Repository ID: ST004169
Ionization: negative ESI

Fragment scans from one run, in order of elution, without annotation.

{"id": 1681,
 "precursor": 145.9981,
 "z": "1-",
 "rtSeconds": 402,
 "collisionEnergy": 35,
 "Mz": [65.9970, 145.9980, 102.0082, 59.0124, 99.0072, 87.0073, 67.0003, 71.0123, 75.0073, 129.0178, 85.0279, 119.0067, 88.0107],
 "ab": [100, 47, 8, 8, 4, 3, 3, 3, 2, 2, 2, 2, 2]}

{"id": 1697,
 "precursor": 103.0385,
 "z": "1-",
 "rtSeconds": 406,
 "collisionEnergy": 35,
 "Mz": [59.0124, 103.0385, 73.0280, 57.0332],
 "ab": [100, 51, 20, 4]}

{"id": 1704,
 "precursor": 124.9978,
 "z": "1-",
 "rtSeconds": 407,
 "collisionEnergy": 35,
 "Mz": [124.9978, 81.0079, 71.9639],
 "ab": [100, 1, 1]}

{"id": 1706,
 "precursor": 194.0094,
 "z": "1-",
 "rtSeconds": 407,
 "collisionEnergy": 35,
 "Mz": [65.9970, 194.0093, 102.0082, 166.0144, 151.0384, 142.0027, 107.0486],
 "ab": [100, 72, 44, 3, 3, 2, 2]}

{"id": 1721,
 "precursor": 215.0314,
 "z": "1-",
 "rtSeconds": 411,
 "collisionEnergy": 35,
 "Mz": [171.1015, 127.0385, 59.0124, 83.0487, 87.0070, 153.0548, 127.0741, 109.0643, 125.0961, 71.0121, 171.0642, 161.0101, 57.0328],
 "ab": [100, 81, 72, 71, 69, 49, 47, 37, 36, 33, 32, 30, 28]}

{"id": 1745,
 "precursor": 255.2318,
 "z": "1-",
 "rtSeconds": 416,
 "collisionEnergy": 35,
 "Mz": [255.2319, 78.9575, 182.0573, 124.0059, 152.9943, 171.0053, 166.0168, 87.0071, 211.1332],
 "ab": [100, 5, 4, 2, 1, 1, 1, 1, 1]}

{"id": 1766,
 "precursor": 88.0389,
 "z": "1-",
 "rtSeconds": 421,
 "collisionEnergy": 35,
 "Mz": [88.0389, 59.0122, 71.0124],
 "ab": [100, 1, 1]}

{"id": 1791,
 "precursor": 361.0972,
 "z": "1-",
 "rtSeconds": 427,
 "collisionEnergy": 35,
 "Mz": [195.0497, 75.0073, 177.0391, 165.0393, 293.0319, 129.0177, 89.0230, 266.0213, 59.0125, 87.0071, 127.0121, 199.1077],
 "ab": [100, 20, 13, 11, 9, 5, 4, 4, 3, 2, 2, 2]}

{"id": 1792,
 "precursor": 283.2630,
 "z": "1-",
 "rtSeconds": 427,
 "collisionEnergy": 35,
 "Mz": [283.2631, 256.0366, 190.0146],
 "ab": [100, 3, 1]}

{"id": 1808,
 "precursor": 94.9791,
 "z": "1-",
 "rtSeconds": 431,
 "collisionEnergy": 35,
 "Mz": [76.9685, 94.9791],
 "ab": [100, 70]}

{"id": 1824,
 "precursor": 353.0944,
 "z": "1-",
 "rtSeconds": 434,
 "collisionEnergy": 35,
 "Mz": [124.0059, 79.9557],
 "ab": [100, 5]}

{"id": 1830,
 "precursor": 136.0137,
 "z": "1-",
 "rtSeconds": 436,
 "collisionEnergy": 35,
 "Mz": [65.9970, 65.0130, 136.0137, 109.9404, 109.0029, 93.0079],
 "ab": [100, 76, 69, 23, 13, 8]}

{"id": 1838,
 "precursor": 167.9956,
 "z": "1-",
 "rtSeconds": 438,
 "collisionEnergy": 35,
 "Mz": [124.0059, 79.9558, 98.0055],
 "ab": [100, 8, 3]}

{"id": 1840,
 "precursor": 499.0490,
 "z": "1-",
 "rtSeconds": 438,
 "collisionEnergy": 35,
 "Mz": [124.0059, 249.0208],
 "ab": [100, 2]}

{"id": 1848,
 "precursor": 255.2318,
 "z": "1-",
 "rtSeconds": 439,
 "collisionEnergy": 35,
 "Mz": [255.2319, 124.0057, 87.0070],
 "ab": [100, 1, 1]}

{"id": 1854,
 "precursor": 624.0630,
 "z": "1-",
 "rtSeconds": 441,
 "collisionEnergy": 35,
 "Mz": [124.0059, 249.0210],
 "ab": [100, 14]}

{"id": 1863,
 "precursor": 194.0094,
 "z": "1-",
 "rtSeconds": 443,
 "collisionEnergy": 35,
 "Mz": [65.9971, 194.0094, 102.0083, 75.0073, 177.0391, 129.0179, 142.0027, 166.0142, 89.0227, 164.0116, 118.0032, 59.0125],
 "ab": [100, 73, 45, 16, 5, 3, 3, 3, 3, 2, 2, 2]}

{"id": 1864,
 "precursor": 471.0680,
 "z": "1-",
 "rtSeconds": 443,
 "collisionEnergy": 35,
 "Mz": [78.9575, 346.0545, 96.9681, 124.0059, 211.0000, 134.0456, 150.9786, 192.9893],
 "ab": [100, 57, 35, 12, 8, 8, 6, 3]}

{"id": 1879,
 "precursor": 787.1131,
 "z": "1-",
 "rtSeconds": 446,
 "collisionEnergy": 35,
 "Mz": [328.0439, 540.0515, 272.9562, 78.9575, 408.0099, 134.0456, 426.0204, 346.0546, 158.9240, 96.9681, 211.0000, 192.9893, 174.9787, 124.0058, 442.0750, 60.0072],
 "ab": [100, 39, 38, 32, 29, 20, 19, 18, 17, 16, 11, 5, 4, 3, 2, 2]}

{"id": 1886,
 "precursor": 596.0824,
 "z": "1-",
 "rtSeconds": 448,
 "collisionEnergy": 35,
 "Mz": [346.0546, 78.9576, 96.9681, 124.0060, 211.0000, 134.0451, 347.0575, 150.9785],
 "ab": [100, 48, 15, 14, 6, 3, 3, 2]}

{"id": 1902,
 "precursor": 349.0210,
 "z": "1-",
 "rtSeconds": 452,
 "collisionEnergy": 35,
 "Mz": [165.0192, 349.0199, 78.9575, 294.0155, 293.0317, 266.0209, 321.0261, 96.9681, 80.9618, 190.0143, 157.0140, 98.9723, 206.0096, 137.0341, 134.0458],
 "ab": [100, 26, 26, 23, 13, 11, 10, 10, 10, 9, 6, 5, 4, 3, 2]}

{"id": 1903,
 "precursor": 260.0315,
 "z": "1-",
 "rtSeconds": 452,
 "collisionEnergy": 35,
 "Mz": [190.0144, 217.0255, 206.0093, 260.0320],
 "ab": [100, 37, 3, 2]}

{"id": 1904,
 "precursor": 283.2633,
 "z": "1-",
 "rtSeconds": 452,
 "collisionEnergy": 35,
 "Mz": [283.2630, 256.0370, 190.0145, 239.2004],
 "ab": [100, 3, 1, 1]}

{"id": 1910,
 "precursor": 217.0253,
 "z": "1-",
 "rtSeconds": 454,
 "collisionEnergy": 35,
 "Mz": [190.0145, 217.0255, 191.0179],
 "ab": [100, 25, 2]}

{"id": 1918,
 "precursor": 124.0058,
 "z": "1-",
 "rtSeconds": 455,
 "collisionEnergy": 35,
 "Mz": [124.0059, 79.9559, 106.9795, 80.9636],
 "ab": [100, 35, 1, 1]}

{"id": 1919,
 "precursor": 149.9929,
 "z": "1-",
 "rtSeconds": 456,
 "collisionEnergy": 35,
 "Mz": [149.9928, 106.0032, 121.9983, 97.9867, 107.0064],
 "ab": [100, 74, 13, 3, 3]}

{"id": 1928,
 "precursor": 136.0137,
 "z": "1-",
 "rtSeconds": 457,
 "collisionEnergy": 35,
 "Mz": [65.9971, 65.0131, 136.0137, 109.9405, 109.0027, 93.0080],
 "ab": [100, 74, 54, 25, 13, 7]}

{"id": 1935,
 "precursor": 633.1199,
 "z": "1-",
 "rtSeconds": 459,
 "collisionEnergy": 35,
 "Mz": [124.0059, 286.0591, 196.0270, 166.0165],
 "ab": [100, 21, 9, 7]}

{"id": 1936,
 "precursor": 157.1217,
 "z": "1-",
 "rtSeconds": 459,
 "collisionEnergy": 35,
 "Mz": [157.1219, 102.0082, 130.0032, 113.0593, 83.0123, 114.0545, 113.0955, 129.0540, 139.0750, 73.0282, 79.9559, 97.0645, 114.0627, 59.0125],
 "ab": [100, 79, 21, 19, 6, 4, 3, 2, 2, 2, 2, 2, 2, 2]}

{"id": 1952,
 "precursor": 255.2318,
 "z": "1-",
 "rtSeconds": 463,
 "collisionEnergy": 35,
 "Mz": [255.2319, 78.9576, 134.0456, 87.0071, 211.1331],
 "ab": [100, 2, 2, 1, 1]}

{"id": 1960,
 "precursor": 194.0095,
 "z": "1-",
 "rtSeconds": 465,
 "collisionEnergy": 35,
 "Mz": [65.9971, 194.0094, 102.0083, 75.0073, 99.0073, 129.0179, 159.0282, 142.0029, 166.0146, 59.0124, 87.0071, 89.0228, 85.0279, 118.0032, 177.0390],
 "ab": [100, 74, 45, 27, 11, 10, 4, 4, 4, 3, 3, 3, 3, 3, 2]}

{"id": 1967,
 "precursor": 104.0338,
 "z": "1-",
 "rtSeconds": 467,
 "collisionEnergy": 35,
 "Mz": [74.0232, 104.0338, 72.0076],
 "ab": [100, 49, 33]}

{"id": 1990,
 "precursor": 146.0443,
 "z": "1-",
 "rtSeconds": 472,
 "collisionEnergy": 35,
 "Mz": [102.0545, 128.0338, 146.0442, 103.0579, 103.0514, 65.9970, 85.0278],
 "ab": [100, 53, 51, 4, 3, 3, 2]}

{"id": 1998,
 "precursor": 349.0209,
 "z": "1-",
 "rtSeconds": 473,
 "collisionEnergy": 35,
 "Mz": [165.0192, 349.0201, 294.0154, 293.0319, 321.0262, 266.0211, 190.0143, 157.0141, 206.0096, 241.0257, 279.0290],
 "ab": [100, 28, 24, 14, 11, 11, 9, 6, 6, 2, 2]}

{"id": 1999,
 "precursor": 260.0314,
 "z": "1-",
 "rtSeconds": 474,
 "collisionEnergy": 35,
 "Mz": [190.0144, 217.0255, 206.0096, 260.0320],
 "ab": [100, 37, 3, 3]}

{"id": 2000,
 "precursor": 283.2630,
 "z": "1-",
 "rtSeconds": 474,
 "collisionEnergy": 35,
 "Mz": [283.2630, 256.0366, 124.0057, 190.0138],
 "ab": [100, 3, 1, 1]}

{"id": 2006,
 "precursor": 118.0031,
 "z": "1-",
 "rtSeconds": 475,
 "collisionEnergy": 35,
 "Mz": [118.0032, 74.0233, 72.0075, 65.9970, 59.0122],
 "ab": [100, 19, 8, 7, 1]}

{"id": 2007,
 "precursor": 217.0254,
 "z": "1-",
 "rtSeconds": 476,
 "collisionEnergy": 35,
 "Mz": [190.0144, 217.0255, 128.0339, 111.0436, 87.0072],
 "ab": [100, 25, 3, 2, 2]}

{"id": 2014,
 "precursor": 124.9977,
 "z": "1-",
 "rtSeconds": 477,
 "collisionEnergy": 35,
 "Mz": [124.9977, 81.0078, 64.9689],
 "ab": [100, 1, 1]}

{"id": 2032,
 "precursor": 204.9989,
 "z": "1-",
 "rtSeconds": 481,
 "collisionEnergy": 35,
 "Mz": [133.9980, 149.9929, 178.0143, 177.9884, 102.0083, 90.0082, 161.9931, 89.9970, 117.0078, 121.9981, 204.9991, 87.0074, 65.9970],
 "ab": [100, 68, 23, 17, 16, 11, 9, 7, 5, 3, 3, 3, 2]}

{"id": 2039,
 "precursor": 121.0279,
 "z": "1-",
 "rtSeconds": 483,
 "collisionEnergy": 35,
 "Mz": [121.0281, 65.9971, 94.0283, 93.0332, 79.9560, 94.9917, 67.0003, 71.0314, 66.0334, 119.0130],
 "ab": [100, 38, 6, 4, 2, 2, 1, 1, 1, 1]}

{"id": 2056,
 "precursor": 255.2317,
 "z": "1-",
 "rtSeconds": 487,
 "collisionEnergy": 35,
 "Mz": [255.2319, 87.0069, 211.1330],
 "ab": [100, 1, 1]}

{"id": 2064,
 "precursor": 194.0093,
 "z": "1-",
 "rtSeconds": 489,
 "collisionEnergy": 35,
 "Mz": [65.9970, 194.0093, 102.0082, 75.0072, 142.0032, 166.0146, 118.0030, 164.0116],
 "ab": [100, 69, 45, 5, 3, 3, 2, 2]}

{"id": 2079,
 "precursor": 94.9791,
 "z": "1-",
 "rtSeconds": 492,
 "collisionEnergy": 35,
 "Mz": [76.9685, 94.9791],
 "ab": [100, 66]}

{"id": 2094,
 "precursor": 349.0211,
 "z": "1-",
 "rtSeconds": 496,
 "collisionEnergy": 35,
 "Mz": [165.0191, 349.0202, 294.0154, 293.0318, 266.0209, 321.0262, 190.0143, 157.0141, 206.0094],
 "ab": [100, 29, 22, 13, 11, 11, 8, 6, 4]}

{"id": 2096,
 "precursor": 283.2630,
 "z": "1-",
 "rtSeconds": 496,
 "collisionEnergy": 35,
 "Mz": [283.2629, 256.0368, 150.0217, 154.0604, 124.0060, 190.0144, 128.0339, 239.0157, 221.0595, 229.0256, 239.2001, 196.0264],
 "ab": [100, 3, 2, 2, 2, 1, 1, 1, 1, 1, 1, 1]}

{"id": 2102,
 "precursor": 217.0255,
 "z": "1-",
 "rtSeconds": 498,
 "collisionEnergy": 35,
 "Mz": [190.0144, 217.0253, 111.0436, 173.0917, 155.0334, 129.0541, 88.0389, 145.0968, 74.0232, 87.0072, 191.0177],
 "ab": [100, 24, 3, 3, 3, 3, 3, 3, 2, 2, 2]}

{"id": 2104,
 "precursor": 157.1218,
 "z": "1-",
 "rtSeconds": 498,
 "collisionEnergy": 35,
 "Mz": [157.1219, 102.0083, 130.0032, 113.0593, 83.0123, 113.0957, 139.0751, 73.0281, 74.0231],
 "ab": [100, 77, 20, 17, 5, 4, 2, 2, 2]}

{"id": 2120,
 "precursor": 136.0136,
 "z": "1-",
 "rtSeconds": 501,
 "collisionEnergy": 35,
 "Mz": [65.9971, 65.0130, 136.0137, 109.9405, 109.0028, 93.0079],
 "ab": [100, 74, 70, 24, 11, 8]}

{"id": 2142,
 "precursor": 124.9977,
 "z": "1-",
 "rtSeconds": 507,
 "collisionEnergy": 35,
 "Mz": [124.9978, 81.0078, 78.9826, 65.9576, 56.0364],
 "ab": [100, 1, 1, 1, 1]}

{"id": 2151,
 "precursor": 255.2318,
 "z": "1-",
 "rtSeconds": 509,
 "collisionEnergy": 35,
 "Mz": [255.2319, 255.2027, 255.1889, 255.2868],
 "ab": [100, 1, 1, 1]}
